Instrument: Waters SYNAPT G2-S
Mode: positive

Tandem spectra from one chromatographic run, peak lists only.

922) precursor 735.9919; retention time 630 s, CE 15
strong (>30%): 735.9908 89.0608 702.9324 184.0745 369.3494
medium (5-30%): 623.7456 383.3260 431.7751 576.8517 655.3976 702.4401 689.9324 107.0845 133.0841 629.4538 569.1143 186.0741 537.3030 692.1640 494.1929 177.1148 177.0909

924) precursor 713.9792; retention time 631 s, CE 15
strong (>30%): 668.4360 713.9819 147.1189 89.0598 672.4272 149.1362 185.1533 369.3470 451.1132 570.3195 87.0457 79.0548 672.9311 705.4664 95.0846 629.3975 667.7305 706.9655 521.4636 161.1204 697.4731 335.2164

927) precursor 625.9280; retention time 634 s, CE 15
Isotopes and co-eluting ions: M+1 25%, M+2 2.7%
strong (>30%): 213.1067 564.7487 617.4089 281.0549 520.3608 177.1146 421.2400 625.9315 507.2799 623.4460 599.6445 283.2654 613.3400 117.0894 402.1465 569.3167 413.2046 369.3592 324.9867 331.1728 495.2827 487.3254

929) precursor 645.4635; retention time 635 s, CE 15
strong (>30%): 645.4557 534.6677 80.0559
medium (5-30%): 508.7173 517.1958 253.1953 369.3511 643.4957 405.6789 433.2198 356.8578 598.7972 277.1039 602.5685 267.0362 313.1253 345.1901 506.3555 614.4583 605.4420 283.2424 127.0765

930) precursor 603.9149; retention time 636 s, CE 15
strong (>30%): 264.2708 446.2980 563.4445 312.0901 81.0700
medium (5-30%): 316.1669 458.3203 229.1884 564.3335 283.2638 564.4530 264.2615 109.1002 237.1275 250.2562 396.1217 438.5292 504.4368 244.2750 565.3439 193.0515 486.4035

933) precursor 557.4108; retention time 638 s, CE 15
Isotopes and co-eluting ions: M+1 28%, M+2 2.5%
strong (>30%): 557.4059 283.2679 518.4538 394.8493 120.9167 344.2524 164.9345 369.3472 377.2144 415.1120 335.3315 551.3362 390.4482 347.1891 525.1859 515.3225 291.2156 480.0014 445.6691 519.5356 281.0512 274.2631

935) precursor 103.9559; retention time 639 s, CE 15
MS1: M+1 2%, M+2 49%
strong (>30%): 92.3968

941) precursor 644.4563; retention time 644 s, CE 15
strong (>30%): 367.1497 311.0826 329.8419 121.0999 284.2655
medium (5-30%): 609.3601 422.2391 557.1621 187.1484 627.3584 363.2110 644.4642 177.1135 284.2139 283.2653 297.2819 627.5591 580.4377 561.2816 573.4697 640.5335 492.3906

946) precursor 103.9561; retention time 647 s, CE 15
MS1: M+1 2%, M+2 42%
strong (>30%): 58.2802 100.9080 77.8645
medium (5-30%): 80.7601

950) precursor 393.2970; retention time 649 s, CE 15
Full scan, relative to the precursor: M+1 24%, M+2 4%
strong (>30%): 393.2981
weak (<5%): 281.1686 391.4820 194.0441 293.1832 282.1734 292.0468 331.1066 236.1199 240.1708 114.0253 68.8988 305.8245 214.8206 295.9931 179.0779 191.8307 328.1286 354.9983 246.8016 292.7080 281.1794

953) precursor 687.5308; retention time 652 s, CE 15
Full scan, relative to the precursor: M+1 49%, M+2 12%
strong (>30%): 627.5087 687.5292 628.5125
medium (5-30%): 629.5133

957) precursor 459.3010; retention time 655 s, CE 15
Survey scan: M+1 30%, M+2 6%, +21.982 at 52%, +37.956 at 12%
strong (>30%): 235.0533 347.1771 291.1128
medium (5-30%): 404.2370 443.2423 291.1202 236.0617 150.0554 293.1138 236.0510 235.1249 356.3130 369.2311 296.2479 190.1592 95.0480 213.9345 211.0754 348.1753 194.0792 314.7846 251.0437

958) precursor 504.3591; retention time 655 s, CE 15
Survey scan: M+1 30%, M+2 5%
strong (>30%): 326.0673 394.3879 403.2372 296.1331 266.0198 433.2448 471.3344 238.9877 378.0672 214.0979 187.1484 490.3117 311.2924 141.0137 231.7664 199.1355 343.2393
medium (5-30%): 111.0800 433.2571 200.2287 356.1770 148.0661

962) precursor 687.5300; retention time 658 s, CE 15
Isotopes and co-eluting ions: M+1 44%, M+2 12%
strong (>30%): 627.5085 687.5293 628.5123
medium (5-30%): 629.5203

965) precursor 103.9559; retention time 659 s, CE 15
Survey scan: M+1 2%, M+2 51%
strong (>30%): 54.6100 63.5374 56.1877

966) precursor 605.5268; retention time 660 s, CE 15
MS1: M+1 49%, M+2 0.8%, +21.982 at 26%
strong (>30%): 605.5276
medium (5-30%): 93.0706 95.0863 123.1189 187.1446 217.1980 264.2645 161.1497 345.2218 161.1350 264.2728 215.1797 202.1721 189.1648 436.4056 439.1959 149.1354 163.1470 153.0919 345.2728 241.1921 203.1805

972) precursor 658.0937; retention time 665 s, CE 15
strong (>30%): 291.1179 89.0604 133.0793 369.3581 366.1517 655.2143 382.2605 251.1594 644.8583 133.0858 383.3330 563.3393 159.1204 421.2430 653.0884 331.1657 117.0904 377.2130 447.0421 655.3225 379.3120 384.3352

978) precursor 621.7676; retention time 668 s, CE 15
strong (>30%): 264.2693 80.0561 575.3411 554.0222 425.2479
medium (5-30%): 611.3126 566.4622 153.0867 87.8882 310.3125 265.1927 559.4991 454.1994 147.1154 419.2154 582.5450 185.0283 377.2089 195.1216 173.1386 309.2254 333.2052

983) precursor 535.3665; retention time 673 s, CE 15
strong (>30%): 428.3077 167.0667 515.3602 500.3604 525.2789 400.2796 133.0834 505.1023 280.8825 377.8179 522.3413 513.3798 294.0099 177.1119 107.0507 411.1374 282.2816 268.2623 320.2953 378.1788 384.1423 433.2430

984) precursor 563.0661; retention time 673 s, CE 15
strong (>30%): 523.4921 521.3907 149.1320 159.1210 227.1985 161.1149 109.0304 195.0944 135.0800 463.3777 99.0811 165.0473 197.0805 53.9849 368.3375 398.2292 503.3014
medium (5-30%): 351.1458 552.8138 195.0999 308.2081 309.0782

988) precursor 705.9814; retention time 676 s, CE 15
strong (>30%): 705.9802
medium (5-30%): 697.9753 495.2676 89.0603 696.5027 607.3951 144.0801 457.3674 383.3318 133.0877 333.1841 369.3500 421.2449 469.3564 696.9877 672.4152 289.1602 149.1308 698.9625 697.4641 698.4828 457.3053

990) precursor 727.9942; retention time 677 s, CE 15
strong (>30%): 727.9886 664.4255 625.4003 359.2162 694.4390 513.3206 287.8483 103.0759 553.3019 217.1900 686.9491 200.1498 297.1850 646.8294
medium (5-30%): 337.8653 412.7342 484.2807 686.9838 643.4227 694.5437 107.0847 710.4099

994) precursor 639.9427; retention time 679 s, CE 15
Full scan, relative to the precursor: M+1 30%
strong (>30%): 377.2101 166.0897 89.0600 632.9272 177.1099 333.1858 639.9424 188.1038 592.1657
medium (5-30%): 507.2852 631.9282 133.0858 505.2944 514.3803 337.2701 409.6803 513.3643 298.7162 248.9752 343.1403 606.8795 569.3193

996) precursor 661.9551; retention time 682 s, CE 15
strong (>30%): 384.3302 495.2680 179.0269 383.3361 383.3243 607.3907 369.3497 551.3217 552.3326 383.1373 440.2101 634.3086 384.3138 569.1652
medium (5-30%): 439.2013 93.0716 243.1249 229.1988 161.1320 377.2128 499.2870 554.3566

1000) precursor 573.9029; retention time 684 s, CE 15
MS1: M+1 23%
strong (>30%): 431.2664 165.0508 536.4984 219.2382 508.5618 317.1700 446.8789 390.9878 191.1254 537.1639 501.3094 71.0883 181.1229 201.1606 385.2538 189.1635 532.3531 479.4034 463.2445 526.1956 107.0511 133.0993

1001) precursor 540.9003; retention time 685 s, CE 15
strong (>30%): 89.0595 379.3865 370.2827 344.9545 341.7855 399.8186 65.0403 268.8432 307.7202 308.3793 337.1669 379.3370 133.0858 486.2993 97.8815 379.3599 390.2319 431.3892 330.1347 445.4008 389.1957 245.2284

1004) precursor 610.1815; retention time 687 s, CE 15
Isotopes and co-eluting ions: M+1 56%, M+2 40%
strong (>30%): 355.0692 266.9995 281.0511 221.0847 356.0687
medium (5-30%): 268.0010 357.0667 400.9816 222.0854 147.0659 73.0470 610.1862 282.0521 326.9646 265.0183 268.9996 401.9829 283.0465 384.9528
weak (<5%): 207.0312 415.0356 250.9662

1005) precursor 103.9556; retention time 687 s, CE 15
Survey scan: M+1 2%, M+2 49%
strong (>30%): 63.2001 72.4518 60.3497 74.6206

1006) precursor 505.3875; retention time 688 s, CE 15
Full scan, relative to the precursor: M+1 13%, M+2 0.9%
strong (>30%): 102.0686 343.2374 455.9510 475.0825 229.1040 167.1046 442.2615 425.3126 153.0540 367.0605 346.8019 360.2011 101.0814 418.3966 311.2928 286.1331 447.3722 165.0520 282.0632 332.3387 505.3932 341.2826

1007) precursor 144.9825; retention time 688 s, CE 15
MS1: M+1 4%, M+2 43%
strong (>30%): 105.9538 103.9554 108.0704 131.0707
medium (5-30%): 80.0519 106.9566 64.9273 108.0510

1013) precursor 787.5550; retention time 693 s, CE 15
strong (>30%): 787.5518 184.0735
medium (5-30%): 185.0780
weak (<5%): 86.0972 124.9991 587.3705 539.3690

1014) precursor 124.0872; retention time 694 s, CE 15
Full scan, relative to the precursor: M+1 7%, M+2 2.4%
strong (>30%): 124.0879 107.0677 124.0836

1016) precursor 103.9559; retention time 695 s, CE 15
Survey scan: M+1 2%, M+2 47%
strong (>30%): 65.9399 93.1170 100.1018 56.0403 74.9432 97.0638 67.0977 85.9602 79.9029 91.8640
medium (5-30%): 94.0470 86.1146 55.9634 52.0657 72.8866 62.0110 79.0584 86.0944

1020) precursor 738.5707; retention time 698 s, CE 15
strong (>30%): 227.2007 383.3295
medium (5-30%): 228.2014 738.5767 179.0278 721.5496 370.3507 703.2557
weak (<5%): 193.1948 228.2096 177.1124

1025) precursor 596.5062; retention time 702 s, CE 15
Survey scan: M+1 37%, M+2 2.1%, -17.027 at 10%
strong (>30%): 510.8845 510.2977 133.0884 327.0781 374.2039 149.1346 240.2339 319.2665 109.1033 517.3478 383.3375 553.5341 579.4742 580.3978 176.9162 539.2243 384.3354 386.9666 426.3115
medium (5-30%): 135.1157 231.0981 473.4102

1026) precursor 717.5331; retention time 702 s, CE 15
strong (>30%): 717.5311
medium (5-30%): 353.2255 369.3572 349.1972 641.3289 119.0861 421.2988 205.1241 576.6986 191.1448 700.5302 641.7307 660.4598 102.0705 249.1653 137.0455 391.1954 101.0577 590.4133 133.1026 576.5035 611.3670

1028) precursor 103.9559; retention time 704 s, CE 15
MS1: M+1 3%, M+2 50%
strong (>30%): 91.0278 87.0286 53.9009 53.0477 56.9636 94.8577 66.0171 96.9248 53.9252 85.0632 57.0322 74.9800 70.8879 83.8929 91.9625 93.9022
medium (5-30%): 99.8841

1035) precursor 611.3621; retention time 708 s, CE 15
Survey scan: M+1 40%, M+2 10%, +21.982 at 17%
strong (>30%): 499.2379 443.1760 500.2408
medium (5-30%): 387.1134 555.2972 555.3074 611.3641 444.1802 556.3055 388.1160 293.0737

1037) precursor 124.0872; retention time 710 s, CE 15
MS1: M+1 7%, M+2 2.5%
strong (>30%): 124.0856
medium (5-30%): 64.9223 121.0779 96.0460 83.0607

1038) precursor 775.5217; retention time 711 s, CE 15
strong (>30%): 775.5286
medium (5-30%): 184.0747 407.2014 369.3455 476.3001 133.0895 411.9054 184.0704 503.3767 649.4346 81.0690 274.1784 478.6985 635.0665 729.4946 373.3756 285.1623 664.4637 266.9994 299.9176 641.0137 510.7785

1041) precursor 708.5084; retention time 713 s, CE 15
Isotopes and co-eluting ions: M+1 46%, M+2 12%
strong (>30%): 495.2642 663.4515 607.3884 551.3257 439.2027 664.4542 496.2675
medium (5-30%): 608.3937 552.3297 383.1403 708.5092 440.2050 327.0771 665.4561 384.1427 497.2694
weak (<5%): 609.3942

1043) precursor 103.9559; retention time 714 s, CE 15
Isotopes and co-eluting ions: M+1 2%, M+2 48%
strong (>30%): 80.7921 56.6160

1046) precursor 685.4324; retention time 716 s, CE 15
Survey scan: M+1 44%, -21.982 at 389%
strong (>30%): 685.4328
weak (<5%): 317.2090

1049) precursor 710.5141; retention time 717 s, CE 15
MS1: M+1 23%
strong (>30%): 664.4532 496.2683 608.3937 552.3298 495.2639 440.2052 665.4558
medium (5-30%): 439.2019 609.3929 553.3333 383.1396 384.1435 551.3276 607.3867 497.2651 497.2749 441.2108 710.5189 328.0814 327.0777 663.4584 610.3964

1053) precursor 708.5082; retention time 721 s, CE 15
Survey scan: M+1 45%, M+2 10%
strong (>30%): 495.2636 663.4504 551.3259 607.3885 439.2015 664.4542 496.2672
medium (5-30%): 608.3918 552.3287 383.1400 708.5062 440.2054 327.0778 665.4554 609.3918 497.2686
weak (<5%): 553.3312

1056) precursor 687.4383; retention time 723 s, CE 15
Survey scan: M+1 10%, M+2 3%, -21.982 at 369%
strong (>30%): 687.4433
medium (5-30%): 369.3485 319.2200 317.2076 319.2274 177.0902 93.0694 673.5457 341.3036 592.6492 177.0968 640.4797 679.4527 173.1320 261.2190 311.2771 81.0693 107.0848 264.1578 133.0887 684.4240 227.1272

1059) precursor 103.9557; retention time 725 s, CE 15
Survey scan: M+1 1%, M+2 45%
strong (>30%): 82.9316 94.4777 74.8722 51.3975 58.3398 88.1421

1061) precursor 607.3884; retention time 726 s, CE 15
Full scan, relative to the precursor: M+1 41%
strong (>30%): 439.2056 495.2658 327.0770 495.2563 496.2701 551.3293 383.1382 266.9983
medium (5-30%): 552.3252 440.2084 355.0681 499.2386 313.2712 147.0677 343.3372 599.3674 552.3373 496.2580 262.2481 551.3150 197.1391 281.0506

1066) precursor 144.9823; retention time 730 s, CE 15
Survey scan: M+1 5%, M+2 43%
strong (>30%): 103.9556 105.9534
medium (5-30%): 133.0650 141.0582 117.0732 133.0732 143.0719 128.0488

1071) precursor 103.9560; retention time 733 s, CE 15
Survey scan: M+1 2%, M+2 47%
strong (>30%): 79.0545 52.7444

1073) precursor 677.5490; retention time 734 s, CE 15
strong (>30%): 383.3297 384.3334
weak (<5%): 385.3380

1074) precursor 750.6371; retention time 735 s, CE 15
strong (>30%): 369.3463 247.2418 639.2506 485.4014 577.5176 437.2644 710.5770 365.1218 523.6569 404.2266 369.3548 575.4968 184.0730 121.0994 527.0209 159.1153 459.2938 705.4897 93.0688 163.1502 695.9155 205.1948

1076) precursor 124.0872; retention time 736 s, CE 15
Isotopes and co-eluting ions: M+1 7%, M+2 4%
strong (>30%): 124.0885 63.9325
medium (5-30%): 122.1651 93.9453 63.0774 62.9871 81.9842 89.9128 62.9178 115.9345 69.0097 73.9070 108.0537 112.1143 96.1131 98.0394 53.0621 83.0604

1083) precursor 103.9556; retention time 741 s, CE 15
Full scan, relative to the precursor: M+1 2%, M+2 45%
strong (>30%): 90.5400 87.7782 54.3118 54.6267

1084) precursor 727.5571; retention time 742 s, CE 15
strong (>30%): 369.3493 727.5490 727.5632 153.0913 370.3539
medium (5-30%): 367.3351 357.2050 685.4357 686.4359 191.1055 458.3763 358.2061 306.1793 694.4433 434.7680 147.1157 459.3704 425.2448 360.2536 322.2339 302.8526 373.7227

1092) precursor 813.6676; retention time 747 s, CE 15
strong (>30%): 184.0729
medium (5-30%): 86.0969 813.6744 672.4527 364.7253 125.0019
weak (<5%): 576.7310 101.0597 187.0794 693.4440 714.4525 629.9953 628.3889 89.0605

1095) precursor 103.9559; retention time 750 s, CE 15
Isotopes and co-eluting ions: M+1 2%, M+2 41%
strong (>30%): 82.4186 71.6818 84.7369 57.0480 96.4939

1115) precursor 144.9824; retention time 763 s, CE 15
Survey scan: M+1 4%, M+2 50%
strong (>30%): 103.9558
medium (5-30%): 131.0722 120.0788 83.0108 115.0515 119.0880 105.9535 133.0586 103.0565 105.9574

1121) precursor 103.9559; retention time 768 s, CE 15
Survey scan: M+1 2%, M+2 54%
strong (>30%): 92.0527
medium (5-30%): 51.3898

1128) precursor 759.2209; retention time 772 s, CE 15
strong (>30%): 281.0505 184.0733
medium (5-30%): 391.2079 759.2186 282.0508 341.0169 221.0837 415.0374 342.0147 430.0884 283.0488 266.9999 147.0670 342.0235 326.9628 355.0724 390.2383 392.2164 429.0878 207.0341 185.0780 356.0707

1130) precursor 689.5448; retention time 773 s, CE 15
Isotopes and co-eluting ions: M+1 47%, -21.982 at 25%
strong (>30%): 689.5449
weak (<5%): 369.3593

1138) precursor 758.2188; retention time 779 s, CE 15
strong (>30%): 281.0510 341.0164 758.2202
medium (5-30%): 282.0518 221.0840 391.2084 355.0683 207.0328 184.0729 415.0354 342.0208 503.1036 147.0656 504.1070 266.9985 429.0858 283.0483 343.0115 299.0602 326.9675 505.1050 149.0454

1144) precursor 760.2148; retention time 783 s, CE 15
strong (>30%): 281.0502 184.0733 391.2083 221.0832 504.1031
medium (5-30%): 282.0550 355.0673 760.2235 283.0447 341.0183 283.0516 431.0852 393.2219 282.0475 392.2101 185.0770 430.0898 326.9628 343.0184 222.0846 417.0295 342.0182
